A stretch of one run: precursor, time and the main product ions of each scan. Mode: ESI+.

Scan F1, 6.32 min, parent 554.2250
```text
475.3398 : 100,
476.3433 : 37,
184.0755 : 19,
455.3142 : 14,
518.2019 : 14,
164.9856 : 13,
552.3229 : 13,
400.3280 : 11,
457.3227 : 10,
504.3131 : 10,
520.2187 : 10,
536.2173 : 10,
534.3204 : 9,
552.2972 : 9,
552.3537 : 9,
410.9361 : 9,
464.3801 : 9,
258.1060 : 8
```

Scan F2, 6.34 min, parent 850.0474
```text
807.9999 : 100,
809.0078 : 25,
850.0408 : 19,
299.9276 : 16,
583.9733 : 13,
675.9736 : 12,
810.0109 : 11,
655.9787 : 11,
245.9370 : 10,
581.1920 : 10,
757.1899 : 9,
670.5349 : 9,
637.2150 : 8,
298.9973 : 8,
540.9765 : 8,
717.9834 : 8,
165.9389 : 8,
444.9253 : 8
```

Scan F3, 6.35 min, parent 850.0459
```text
808.0004 : 100,
808.9990 : 29,
850.0522 : 16,
675.9696 : 16,
229.1484 : 12,
227.9289 : 10,
214.9311 : 10,
299.9238 : 9,
756.7568 : 9,
592.0206 : 8,
640.1758 : 8,
269.9420 : 8,
291.9473 : 8,
167.9382 : 8,
339.9333 : 7,
489.0711 : 7,
577.2825 : 7,
609.1718 : 7
```

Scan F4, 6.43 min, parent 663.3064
```text
571.2625 : 100,
589.2714 : 63,
663.3052 : 31,
553.2451 : 27,
572.2643 : 21,
517.2266 : 19,
573.2579 : 14,
437.2717 : 13,
473.2900 : 10,
590.2809 : 10,
455.2749 : 9,
554.2538 : 9,
129.0608 : 8,
456.2985 : 7,
133.0879 : 7,
535.2400 : 7,
526.4839 : 6,
424.0723 : 6
```

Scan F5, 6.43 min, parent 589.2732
```text
587.2369 : 100,
589.2759 : 40,
571.2614 : 31,
435.2362 : 25,
453.2446 : 20,
471.2536 : 17,
381.3140 : 14,
436.2473 : 13,
533.1929 : 12,
227.1806 : 11,
255.1200 : 9,
245.9259 : 9,
569.2249 : 9,
581.2512 : 9,
319.1105 : 9,
337.0587 : 9,
447.3409 : 9,
434.2268 : 9
```

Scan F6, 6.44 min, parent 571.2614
```text
571.2607 : 100,
553.2434 : 16,
455.2866 : 12,
419.2609 : 9,
437.2773 : 7,
475.3442 : 7,
517.2260 : 6,
554.2527 : 5,
535.2428 : 4,
417.2462 : 3,
245.1198 : 3,
471.2891 : 3,
491.3197 : 3,
473.2962 : 3,
143.0832 : 3,
555.2980 : 3,
456.2835 : 2,
365.2124 : 2
```

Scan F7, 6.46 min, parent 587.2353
```text
587.2376 : 100,
453.2456 : 52,
489.2570 : 28,
526.5079 : 23,
435.2361 : 22,
436.2414 : 21,
569.2287 : 21,
471.2564 : 20,
400.8748 : 17,
238.1486 : 17,
433.2235 : 16,
385.0999 : 15,
570.7583 : 15,
472.3136 : 15,
104.1092 : 14,
470.2307 : 14,
585.2698 : 14,
357.1115 : 14
```

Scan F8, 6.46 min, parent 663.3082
```text
571.2567 : 100,
572.2676 : 54,
553.2426 : 30,
102.0687 : 29,
663.3066 : 23,
124.0823 : 20,
419.2665 : 16,
574.2698 : 13,
573.2606 : 12,
161.0731 : 12,
279.8250 : 10,
504.7406 : 10,
89.0628 : 10,
323.1734 : 10,
621.9987 : 10,
559.6386 : 9,
413.9369 : 9,
82.9465 : 9
```

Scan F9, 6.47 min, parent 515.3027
```text
480.2801 : 100,
462.2655 : 77,
463.2775 : 65,
498.2934 : 51,
126.0234 : 39,
381.3208 : 36,
184.0758 : 36,
479.2846 : 34,
337.2509 : 31,
133.0991 : 30,
295.1956 : 24,
241.1936 : 23,
139.0773 : 22,
213.1641 : 21,
355.2610 : 21,
433.1876 : 21,
497.2904 : 20,
417.3479 : 20
```

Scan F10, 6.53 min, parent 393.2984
```text
393.2984 : 100,
369.1228 : 18,
313.2110 : 16,
347.4185 : 16,
210.8949 : 14,
281.1758 : 14,
167.0248 : 12,
262.1417 : 11,
196.0007 : 11,
204.9797 : 10,
153.0239 : 10,
209.0540 : 10,
329.9406 : 10,
334.2062 : 10,
204.9297 : 9,
242.0353 : 9,
115.1303 : 9,
117.0695 : 9
```

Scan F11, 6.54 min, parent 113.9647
```text
113.9651 : 100,
91.0031 : 85,
92.0003 : 52,
90.9480 : 50,
100.0073 : 27,
104.0077 : 24,
86.9939 : 15,
100.0294 : 14,
99.0183 : 14,
84.0144 : 11,
97.0239 : 11,
83.0593 : 10,
81.9954 : 10,
80.9336 : 7,
101.0016 : 3,
100.9886 : 3
```

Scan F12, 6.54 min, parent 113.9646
```text
113.9649 : 100,
91.0022 : 46,
100.0069 : 30,
92.0007 : 27,
81.9959 : 23,
90.9488 : 19,
101.0065 : 9,
90.0195 : 7,
109.0154 : 6,
87.9938 : 5,
82.9938 : 5,
100.9434 : 4,
96.0068 : 4,
77.9811 : 2
```

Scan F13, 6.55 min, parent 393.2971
```text
393.2970 : 100,
328.0722 : 9,
308.0156 : 8,
83.0499 : 8,
181.1053 : 8,
320.0235 : 8,
322.1051 : 8,
329.1267 : 8,
333.0428 : 8,
251.8899 : 8,
356.2621 : 7,
358.9414 : 7,
197.0108 : 7,
278.9557 : 7,
296.2013 : 7,
310.0966 : 7,
327.1659 : 7,
336.9240 : 7
```

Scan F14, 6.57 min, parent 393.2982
```text
393.2981 : 100,
338.2451 : 13,
193.1205 : 12,
211.1568 : 12,
231.0578 : 11,
158.9350 : 11,
333.2023 : 11,
163.0401 : 10,
310.9798 : 10,
261.0719 : 10,
289.8688 : 9,
350.8598 : 9,
266.9208 : 9,
145.1046 : 9,
253.9248 : 9,
81.0337 : 9,
316.9353 : 9,
360.9124 : 9
```

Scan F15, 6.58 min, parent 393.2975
```text
393.2995 : 100,
81.0728 : 14,
198.0789 : 11,
177.0987 : 10,
352.0563 : 10,
255.0325 : 9,
317.0846 : 9,
317.9805 : 9,
187.8823 : 9,
165.0080 : 9,
169.0606 : 8,
221.1155 : 8,
127.0655 : 8,
313.1591 : 8,
339.9309 : 8,
368.8329 : 8,
120.0895 : 7,
246.0018 : 7
```

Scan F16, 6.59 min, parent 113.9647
```text
113.9646 : 100,
91.0027 : 88,
92.0022 : 75,
100.0081 : 27,
81.9939 : 16,
108.9567 : 12,
101.0083 : 8,
102.9696 : 8,
99.0068 : 7,
99.0247 : 7,
102.0021 : 7,
88.0227 : 6,
90.9478 : 5,
110.0093 : 4,
107.9442 : 4,
111.9669 : 4,
103.9446 : 3
```

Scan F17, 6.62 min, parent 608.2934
```text
608.2925 : 100,
590.2825 : 20,
554.2542 : 15,
572.2716 : 9,
555.2620 : 7,
556.2683 : 6,
189.9508 : 4,
131.0025 : 4,
552.2313 : 4,
573.2920 : 3,
518.0494 : 3,
240.9947 : 3,
419.0502 : 3,
592.2865 : 3,
139.0033 : 3,
572.7962 : 3,
487.2519 : 3,
319.0820 : 3
```

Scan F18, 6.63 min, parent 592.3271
```text
592.3264 : 100,
148.0052 : 28,
441.3378 : 19,
538.2862 : 19,
590.2727 : 17,
554.2410 : 16,
574.3282 : 13,
251.0343 : 11,
333.6902 : 11,
340.1856 : 11,
539.2978 : 11,
86.0959 : 10,
405.0969 : 10,
166.9808 : 10,
449.7711 : 10,
115.0741 : 10,
395.2272 : 10,
161.1327 : 10
```

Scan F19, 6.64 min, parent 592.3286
```text
592.3286 : 100,
184.0761 : 35,
538.2948 : 34,
574.3115 : 33,
590.2970 : 28,
104.1080 : 24,
148.0059 : 21,
423.3274 : 20,
557.3331 : 17,
569.2463 : 16,
338.9342 : 13,
429.9488 : 12,
282.9966 : 12,
365.3115 : 12,
495.6754 : 12,
506.7697 : 12,
283.1155 : 12,
572.3125 : 12
```

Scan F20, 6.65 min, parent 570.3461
```text
516.3149 : 100,
517.3181 : 45,
534.3250 : 39,
253.1967 : 15,
518.3210 : 11,
126.0254 : 10,
335.2739 : 9,
535.3308 : 9,
255.2117 : 9,
391.3006 : 8,
552.3448 : 7,
526.5010 : 7,
262.1164 : 6,
211.1475 : 6,
537.3261 : 5,
536.3200 : 5,
133.1014 : 5,
256.2152 : 5
```

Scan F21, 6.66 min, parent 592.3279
```text
592.3248 : 100,
590.3015 : 50,
556.3098 : 31,
184.0705 : 29,
104.1070 : 28,
93.0360 : 26,
573.2805 : 23,
235.1312 : 23,
262.9553 : 22,
472.8367 : 21,
538.3196 : 21,
574.3212 : 21,
214.9297 : 20,
430.2432 : 20,
554.2451 : 20,
148.0001 : 19,
342.9957 : 18,
318.9986 : 18
```

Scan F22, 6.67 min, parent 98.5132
```text
87.0052 : 100,
96.0122 : 83,
78.0007 : 58,
86.0064 : 10,
78.9996 : 9
```

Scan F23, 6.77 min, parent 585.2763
```text
585.2769 : 100,
567.2657 : 11,
451.2942 : 6,
568.2723 : 5,
452.2916 : 5,
487.3101 : 4,
469.3031 : 4,
297.1293 : 4,
366.1155 : 4,
451.2645 : 4,
267.8056 : 4,
433.2712 : 3,
505.3307 : 3,
245.1224 : 3,
255.1165 : 3,
356.0970 : 3,
474.0868 : 3,
189.0644 : 3
```

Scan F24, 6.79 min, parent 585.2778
```text
585.2746 : 100,
583.2512 : 25,
567.2660 : 16,
555.2634 : 10,
298.1293 : 10,
201.9765 : 10,
148.0755 : 10,
549.2480 : 10,
225.1407 : 9,
344.0462 : 9,
492.0122 : 9,
532.1225 : 9,
169.0949 : 8,
450.2820 : 8,
451.3058 : 8,
196.1249 : 8,
449.2552 : 8,
354.2049 : 7
```

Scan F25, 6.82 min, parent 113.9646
```text
113.9649 : 100,
91.0017 : 71,
100.0070 : 44,
90.9500 : 26,
81.9970 : 20,
92.0020 : 18,
86.9973 : 17,
103.0132 : 15,
95.0026 : 12,
83.9933 : 10,
103.0305 : 10,
100.9494 : 9,
105.0095 : 9,
100.0298 : 8,
89.9956 : 7,
108.9567 : 7,
82.9895 : 5
```

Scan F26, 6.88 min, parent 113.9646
```text
113.9641 : 100,
91.0017 : 62,
92.0010 : 62,
101.0054 : 41,
100.0078 : 29,
103.0116 : 25,
100.9428 : 22,
106.9504 : 11,
84.0155 : 11,
87.0452 : 10,
86.9972 : 9,
97.9715 : 9,
81.9956 : 8,
102.0097 : 8,
108.9580 : 8,
75.0460 : 7,
90.9492 : 7,
82.9293 : 5
```

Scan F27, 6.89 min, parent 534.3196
```text
184.0742 : 100,
534.3183 : 88,
104.1079 : 60,
518.3265 : 22,
517.3068 : 12,
516.3011 : 10,
105.1113 : 10,
183.1184 : 7,
137.0932 : 6,
140.0309 : 6,
408.4822 : 6,
463.3417 : 6,
258.1166 : 6,
304.0613 : 5,
162.9966 : 5,
79.0576 : 5,
253.8364 : 5,
271.0838 : 5
```

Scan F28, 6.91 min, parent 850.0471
```text
808.0057 : 100,
850.0450 : 19,
245.9352 : 13,
675.9805 : 13,
248.9167 : 9,
139.8876 : 9,
249.9023 : 9,
319.9386 : 8,
329.9824 : 8,
807.9161 : 8,
808.9992 : 8,
361.9425 : 7,
474.5511 : 7,
535.4808 : 7,
655.9734 : 7,
337.0941 : 7,
366.9564 : 7,
526.2877 : 7
```

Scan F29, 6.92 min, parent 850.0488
```text
808.0026 : 100,
809.0153 : 24,
248.9200 : 13,
850.0519 : 13,
227.9262 : 13,
299.9274 : 10,
675.9728 : 9,
163.1103 : 7,
319.0085 : 6,
213.0393 : 6,
230.9263 : 6,
436.9207 : 6,
693.7980 : 6,
235.9676 : 5,
382.8775 : 5,
388.9912 : 5,
426.3673 : 5,
513.9683 : 5
```

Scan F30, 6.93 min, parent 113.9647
```text
113.9640 : 100,
91.0025 : 85,
92.0002 : 31,
100.0063 : 24,
108.9650 : 13,
100.9435 : 13,
90.9480 : 8,
90.0179 : 7,
104.0110 : 7,
80.9954 : 6,
95.0622 : 6,
101.0080 : 6,
81.9943 : 6,
97.0582 : 5,
111.9674 : 5,
102.9498 : 4
```

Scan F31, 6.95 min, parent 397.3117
```text
397.3091 : 100,
395.3182 : 26,
395.2130 : 22,
159.1186 : 22,
313.1949 : 20,
121.1024 : 16,
186.9340 : 16,
346.9933 : 16,
93.0721 : 15,
173.0118 : 15,
339.6750 : 14,
380.1860 : 14,
173.0481 : 12,
186.9982 : 12,
370.4477 : 12,
257.2248 : 12,
297.2324 : 12,
321.9710 : 12
```

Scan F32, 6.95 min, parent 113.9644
```text
91.0024 : 100,
92.0009 : 81,
113.9658 : 63,
90.9499 : 44,
82.9948 : 31,
86.9951 : 29,
81.9972 : 28,
100.0106 : 27,
101.0063 : 22,
103.0092 : 21,
97.0690 : 14,
103.9478 : 13,
102.0046 : 13,
104.9548 : 13,
79.0549 : 12,
98.9723 : 11,
104.0092 : 11,
86.0103 : 10
```

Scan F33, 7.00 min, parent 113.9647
```text
91.0022 : 100,
113.9640 : 66,
81.9969 : 32,
92.0024 : 27,
101.0063 : 24,
90.9490 : 23,
100.0077 : 16,
83.0631 : 11,
103.0252 : 10,
93.0217 : 9,
94.0011 : 9,
100.9429 : 9,
102.8519 : 9,
104.9849 : 8,
100.9345 : 8,
104.0070 : 4
```

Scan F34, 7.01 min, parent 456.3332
```text
456.3310 : 100,
402.6884 : 16,
116.9186 : 11,
313.2301 : 11,
292.1182 : 10,
362.1565 : 10,
249.2162 : 9,
399.1285 : 9,
389.6565 : 9,
145.0903 : 9,
320.9390 : 9,
338.9622 : 9,
193.0417 : 9,
202.9895 : 9,
242.9340 : 8,
342.0815 : 8,
343.1862 : 8,
193.0177 : 8
```

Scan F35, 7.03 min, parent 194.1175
```text
194.1169 : 100,
107.9600 : 94,
153.9497 : 55,
152.9376 : 48,
135.0426 : 38,
176.0861 : 25,
169.9590 : 24,
109.9582 : 21,
171.9538 : 20,
131.0009 : 19,
151.9511 : 19,
138.0660 : 19,
108.9613 : 18,
152.9751 : 17,
191.8118 : 16,
160.0822 : 16,
134.9594 : 16,
113.9675 : 15
```

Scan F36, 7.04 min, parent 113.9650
```text
113.9650 : 100,
91.0029 : 47,
90.9484 : 47,
92.0018 : 33,
100.9440 : 30,
95.0172 : 20,
96.9758 : 16,
100.0075 : 16,
105.9462 : 13,
91.9507 : 12
```

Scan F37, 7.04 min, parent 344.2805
```text
344.2776 : 100,
85.0321 : 48,
85.1003 : 32,
286.2063 : 25,
131.0844 : 22,
313.9337 : 19,
305.0875 : 19,
262.9551 : 16,
340.9442 : 16,
159.0165 : 16,
176.9510 : 16,
320.0084 : 16,
124.0476 : 15,
99.0476 : 15,
325.2514 : 15,
333.1633 : 15,
113.0577 : 14,
97.9919 : 14
```

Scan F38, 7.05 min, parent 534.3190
```text
534.3174 : 100,
184.0721 : 52,
104.1099 : 12,
185.0788 : 8,
383.3356 : 8,
521.3732 : 8,
480.2780 : 7,
175.1502 : 7,
442.0637 : 7,
207.1301 : 6,
474.5026 : 6,
123.9477 : 6,
124.9995 : 6,
381.0458 : 6,
126.1352 : 6,
307.1431 : 6,
268.1235 : 6,
202.9557 : 6
```

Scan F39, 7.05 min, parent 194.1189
```text
194.1178 : 100,
151.9483 : 82,
171.9611 : 51,
107.9609 : 36,
170.9452 : 34,
153.9508 : 25,
105.9642 : 21,
170.9655 : 19,
95.0184 : 18,
141.0385 : 16,
169.9893 : 15,
169.0610 : 14,
130.0386 : 13,
135.0475 : 13,
167.0427 : 13,
108.0275 : 13,
123.0458 : 13,
85.0220 : 12
```

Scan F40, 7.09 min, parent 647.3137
```text
647.3067 : 100,
573.2760 : 56,
555.2686 : 40,
574.2820 : 31,
519.2362 : 28,
473.3201 : 16,
457.3106 : 15,
645.3047 : 15,
554.2556 : 15,
462.1903 : 14,
575.2826 : 14,
556.8964 : 13,
185.1327 : 12,
581.2384 : 12,
133.0670 : 11,
284.2486 : 11,
232.1846 : 11,
271.2133 : 11
```

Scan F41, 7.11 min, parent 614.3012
```text
589.2518 : 100,
573.2716 : 48,
571.2287 : 28,
591.2440 : 23,
437.2490 : 21,
251.1167 : 20,
572.2562 : 19,
147.1194 : 18,
522.0814 : 17,
574.2307 : 16,
360.9435 : 16,
259.2432 : 16,
497.2888 : 16,
594.2068 : 16,
181.8525 : 15,
516.5267 : 15,
221.1375 : 15,
526.4980 : 15
```

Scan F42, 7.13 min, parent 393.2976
```text
393.2993 : 100,
227.1841 : 10,
312.0113 : 9,
281.0468 : 9,
194.9836 : 8,
229.1260 : 8,
209.0838 : 8,
256.9977 : 8,
331.1116 : 8,
131.0014 : 7,
199.0907 : 7,
302.6739 : 7,
370.4283 : 7,
192.9100 : 7,
259.0226 : 7,
356.9148 : 7,
358.1506 : 7,
219.1050 : 7
```

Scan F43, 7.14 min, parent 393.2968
```text
393.3001 : 100,
325.0246 : 11,
362.6579 : 11,
185.0229 : 11,
329.2264 : 11,
333.0867 : 10,
207.0062 : 10,
361.1467 : 9,
74.9768 : 8,
221.0647 : 8,
391.2096 : 8,
157.0520 : 8,
350.1261 : 8,
195.1351 : 8,
221.9364 : 8,
170.9127 : 7,
241.1842 : 7,
339.0394 : 7
```

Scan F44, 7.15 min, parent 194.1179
```text
194.1170 : 100,
135.0453 : 59,
109.9605 : 52,
151.9509 : 44,
107.9619 : 31,
169.9639 : 20,
164.9856 : 13,
101.9400 : 12,
145.0560 : 11,
98.9873 : 10,
128.9617 : 10,
138.0654 : 9,
135.1187 : 9,
110.0676 : 9,
150.9546 : 8,
89.9409 : 8,
150.9333 : 8,
138.9298 : 7
```

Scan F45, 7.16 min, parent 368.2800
```text
368.2781 : 100,
85.0302 : 18,
109.1068 : 8,
259.1018 : 6,
101.0598 : 5,
129.0584 : 5,
207.1763 : 5,
147.0360 : 4,
239.1228 : 4,
173.0666 : 4,
182.9903 : 4,
275.0829 : 4,
208.0992 : 3,
281.1408 : 3,
119.0017 : 3,
141.0526 : 3,
210.1580 : 3,
252.8991 : 3
```

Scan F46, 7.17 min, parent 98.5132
```text
87.0048 : 100,
96.0113 : 64,
90.9488 : 18,
77.9972 : 17,
86.0075 : 14,
95.0102 : 10,
96.1259 : 3
```

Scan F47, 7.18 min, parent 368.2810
```text
169.0155 : 100,
148.8984 : 94,
211.9856 : 94,
229.1437 : 94,
308.9718 : 94,
209.0788 : 91,
123.0428 : 89,
84.0832 : 87,
85.0303 : 83,
224.8638 : 83,
190.8862 : 79,
319.9460 : 79,
107.0855 : 74,
191.0656 : 74,
328.3901 : 72,
81.0341 : 68,
129.0610 : 68,
203.1781 : 68
```

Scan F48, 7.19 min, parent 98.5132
```text
87.0057 : 100,
96.0104 : 58,
77.9986 : 21,
86.0088 : 15,
88.0251 : 13,
82.9955 : 10,
90.9508 : 10,
95.0138 : 6
```

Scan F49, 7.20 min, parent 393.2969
```text
393.2985 : 100,
270.0906 : 17,
354.1036 : 14,
223.0940 : 13,
346.1919 : 13,
162.9753 : 13,
144.1022 : 12,
282.0322 : 12,
199.9607 : 11,
217.0017 : 11,
131.0045 : 11,
330.9321 : 11,
296.0576 : 11,
184.9449 : 10,
149.0260 : 10,
254.9294 : 10,
294.8461 : 10,
294.9593 : 10
```

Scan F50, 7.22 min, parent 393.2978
```text
393.2975 : 100,
149.0215 : 12,
308.1295 : 12,
131.0089 : 11,
338.9855 : 11,
358.9344 : 10,
152.0092 : 10,
167.0365 : 10,
219.0094 : 10,
292.9796 : 10,
136.8772 : 9,
177.0567 : 9,
309.9052 : 9,
331.9482 : 9,
164.0176 : 9,
349.1896 : 9,
245.0294 : 8,
301.8628 : 8
```

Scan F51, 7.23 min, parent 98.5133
```text
96.0114 : 100,
87.0052 : 100,
78.0008 : 8
```

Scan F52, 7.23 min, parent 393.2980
```text
393.3006 : 100,
212.9381 : 16,
153.0908 : 15,
322.0114 : 14,
312.0814 : 13,
149.0140 : 11,
215.1041 : 11,
244.9555 : 10,
257.0757 : 10,
347.1767 : 10,
276.9753 : 10,
230.9527 : 9,
223.0434 : 9,
303.9099 : 9,
144.0899 : 9,
374.2257 : 9,
192.8765 : 9,
239.1684 : 9
```

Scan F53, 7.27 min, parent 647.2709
```text
647.2697 : 100,
299.1441 : 80,
554.2504 : 35,
644.0240 : 27,
255.1184 : 24,
409.1458 : 21,
227.1186 : 21,
541.1239 : 21,
300.1418 : 20,
489.4240 : 20,
500.5282 : 19,
277.1191 : 19,
225.1078 : 18,
267.1154 : 18,
332.1038 : 18,
640.9763 : 18,
206.9773 : 18,
247.1154 : 18
```

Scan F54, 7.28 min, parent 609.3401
```text
609.3353 : 100,
431.3079 : 10,
313.8737 : 8,
366.0805 : 8,
471.0944 : 8,
575.5862 : 7,
607.3224 : 7,
403.1034 : 6,
175.0434 : 6,
203.0324 : 6,
432.3225 : 6,
162.9479 : 6,
201.1629 : 6,
345.0163 : 6,
535.3224 : 6,
267.1164 : 6,
119.0182 : 5,
501.1136 : 5
```

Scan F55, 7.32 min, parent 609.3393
```text
609.3389 : 100,
607.3270 : 4,
184.0730 : 2,
484.8489 : 2,
518.5336 : 2,
535.1500 : 2,
560.8757 : 2,
492.5198 : 2,
550.5106 : 2,
227.9959 : 2,
441.1514 : 2,
207.1074 : 1,
233.0874 : 1,
493.4019 : 1,
447.0376 : 1,
407.2982 : 1,
210.9268 : 1,
338.1658 : 1
```

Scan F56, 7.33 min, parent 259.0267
```text
223.0490 : 100,
184.9918 : 53,
131.0029 : 44,
149.0159 : 26,
259.0295 : 21,
224.0479 : 18,
162.9289 : 16,
218.0043 : 16,
126.0220 : 14,
115.9816 : 13,
164.0311 : 13,
186.9228 : 12,
224.1208 : 12,
201.8712 : 12,
107.0866 : 11,
214.9057 : 11,
172.9793 : 10,
172.1487 : 9
```

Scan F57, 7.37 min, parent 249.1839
```text
249.1838 : 100,
166.0761 : 5,
125.0601 : 4,
131.0010 : 4,
158.1037 : 4,
168.0615 : 4,
166.9830 : 4,
181.0392 : 4,
165.9848 : 4,
191.0007 : 4,
187.0289 : 4,
168.9670 : 4,
214.1712 : 4,
221.1597 : 4,
226.9831 : 4,
239.0608 : 3,
151.8669 : 3,
185.0029 : 3
```

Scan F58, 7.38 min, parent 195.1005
```text
149.0619 : 100,
135.0450 : 98,
167.0734 : 88,
171.9599 : 77,
152.9463 : 51,
153.9514 : 47,
109.9583 : 40,
115.9548 : 24,
84.9388 : 22,
95.0443 : 20,
107.9643 : 18,
177.0316 : 17,
170.9662 : 17,
99.9555 : 16,
149.0095 : 16,
160.0898 : 16,
125.0328 : 16,
145.9110 : 16
```

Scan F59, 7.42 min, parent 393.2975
```text
393.2969 : 100,
149.0223 : 45,
131.0009 : 30,
261.0047 : 22,
379.3138 : 18,
152.9755 : 18,
131.9944 : 16,
177.0648 : 16,
282.1169 : 16,
390.1224 : 16,
212.0096 : 16,
228.0569 : 16,
354.4033 : 15,
372.0610 : 15,
231.0892 : 14,
285.1120 : 14,
189.8860 : 13,
356.1469 : 13
```

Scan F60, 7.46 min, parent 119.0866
```text
119.0876 : 100,
90.9012 : 8,
117.0694 : 7,
78.9836 : 5,
98.9527 : 5,
82.9287 : 3
```

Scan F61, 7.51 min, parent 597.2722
```text
597.2720 : 100,
297.1254 : 76,
171.2163 : 29,
225.1122 : 22,
134.9707 : 22,
523.0281 : 21,
264.1157 : 21,
181.0832 : 21,
276.8628 : 20,
311.1568 : 18,
503.1502 : 18,
547.5327 : 18,
330.1794 : 18,
370.0425 : 17,
471.7996 : 17,
131.0018 : 16,
193.9930 : 16,
320.0086 : 16
```

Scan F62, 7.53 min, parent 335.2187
```text
335.2182 : 100,
131.0025 : 24,
254.1335 : 14,
197.0591 : 12,
250.9926 : 11,
243.1202 : 10,
185.9901 : 10,
290.8992 : 10,
149.0017 : 9,
232.1180 : 9,
186.9895 : 9,
281.0477 : 9,
124.0848 : 9,
123.0822 : 8,
212.9844 : 8,
258.8666 : 8,
275.0902 : 8,
333.1782 : 8
```

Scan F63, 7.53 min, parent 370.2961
```text
370.2943 : 100,
129.0545 : 41,
85.0298 : 38,
147.0672 : 31,
178.9593 : 17,
281.0982 : 17,
240.9843 : 17,
321.0404 : 16,
313.2083 : 16,
313.1530 : 15,
233.0544 : 15,
293.9846 : 14,
247.9143 : 13,
113.0661 : 13,
268.2631 : 13,
352.8237 : 13,
275.0350 : 12,
191.8786 : 12
```

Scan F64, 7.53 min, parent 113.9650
```text
113.9647 : 100,
91.0020 : 54,
92.0002 : 18,
100.0052 : 18,
100.9459 : 16,
90.9494 : 15,
81.9976 : 12,
91.9500 : 7,
97.0672 : 7,
101.0069 : 7,
103.0072 : 7,
111.9966 : 6,
99.0164 : 6,
98.9592 : 4
```

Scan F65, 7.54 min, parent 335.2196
```text
335.2213 : 100,
169.0493 : 13,
147.0591 : 13,
191.1549 : 11,
243.0167 : 10,
115.0356 : 10,
200.9205 : 10,
187.0672 : 10,
142.9972 : 9,
159.1102 : 9,
258.9747 : 9,
265.1208 : 9,
272.2403 : 9,
96.0874 : 9,
175.1058 : 9,
195.0174 : 8,
267.0863 : 8,
314.1967 : 8
```

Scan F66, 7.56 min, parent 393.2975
```text
393.2987 : 100,
364.0275 : 10,
330.0418 : 9,
354.7779 : 9,
245.0111 : 9,
365.1304 : 8,
129.0798 : 8,
197.1367 : 8,
118.9938 : 8,
103.9546 : 8,
124.9988 : 8,
131.0058 : 8,
223.0937 : 8,
326.9709 : 8,
269.2760 : 7,
283.1202 : 7,
366.9245 : 7,
370.2250 : 7
```

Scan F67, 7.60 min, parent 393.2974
```text
393.2997 : 100,
391.1754 : 11,
203.9800 : 10,
85.0325 : 9,
249.0740 : 9,
231.0876 : 8,
373.0703 : 8,
223.0668 : 7,
308.0767 : 7,
185.8670 : 7,
190.9541 : 7,
257.0330 : 7,
276.0023 : 7,
326.9678 : 7,
227.8438 : 7,
277.1859 : 7,
367.1233 : 7,
287.1966 : 7
```

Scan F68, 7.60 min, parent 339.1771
```text
339.1761 : 100,
337.1154 : 22,
337.0845 : 14,
188.0422 : 13,
231.9922 : 12,
183.9462 : 12,
333.8912 : 12,
223.1044 : 11,
255.1220 : 10,
323.9307 : 10,
334.9179 : 10,
337.2369 : 10,
273.0595 : 9,
177.0080 : 9,
98.0695 : 9,
238.8886 : 9,
251.9277 : 9,
213.1477 : 8
```

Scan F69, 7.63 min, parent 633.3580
```text
633.3567 : 100,
184.0743 : 12,
461.0364 : 11,
452.2551 : 11,
483.0933 : 11,
231.1378 : 10,
528.9728 : 10,
140.0653 : 10,
267.0050 : 10,
85.0311 : 10,
293.2691 : 10,
564.5395 : 10,
93.0694 : 10,
592.8389 : 10,
586.6591 : 9,
194.0893 : 9,
363.6707 : 9,
236.8936 : 9
```

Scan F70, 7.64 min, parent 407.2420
```text
407.2408 : 100,
177.0892 : 11,
284.9803 : 11,
209.0018 : 11,
175.0269 : 11,
383.1157 : 10,
85.0267 : 10,
136.9758 : 10,
233.8620 : 10,
260.9173 : 9,
212.0310 : 9,
163.0742 : 8,
211.9552 : 8,
347.0289 : 8,
184.9534 : 8,
241.0199 : 8,
266.9544 : 8,
139.0064 : 8
```

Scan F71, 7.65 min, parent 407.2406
```text
407.2387 : 100,
317.1011 : 19,
193.0499 : 18,
170.9746 : 17,
276.0048 : 17,
174.8967 : 16,
176.9127 : 16,
361.2180 : 16,
365.0215 : 16,
256.9670 : 15,
350.8466 : 15,
252.0636 : 15,
266.0354 : 15,
274.1404 : 15,
145.1023 : 14,
226.9511 : 14,
107.0870 : 13,
164.9859 : 13
```

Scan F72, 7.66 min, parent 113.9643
```text
113.9641 : 100,
91.0023 : 76,
90.9464 : 22,
101.0053 : 22,
91.9985 : 20,
100.0087 : 16,
75.9488 : 9,
100.0245 : 9,
81.9961 : 3,
89.9507 : 3
```

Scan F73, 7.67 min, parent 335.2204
```text
335.2192 : 100,
263.0435 : 9,
181.0840 : 8,
265.0023 : 6,
272.8863 : 6,
289.1106 : 6,
167.1103 : 6,
84.9616 : 6,
151.0370 : 6,
317.9762 : 5,
323.6527 : 5,
312.8720 : 5,
83.0850 : 5,
220.9064 : 5,
333.2051 : 5,
310.1314 : 5,
132.8848 : 5,
144.9610 : 5
```

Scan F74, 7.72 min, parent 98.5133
```text
87.0049 : 100,
96.0134 : 9,
97.0070 : 5,
87.0670 : 3
```

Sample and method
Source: Mus musculus
Instrument: maXis 4G
Preparation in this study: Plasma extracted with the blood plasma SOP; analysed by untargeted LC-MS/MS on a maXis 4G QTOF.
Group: germ-free mouse
Data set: Nobel twin study blood plasma
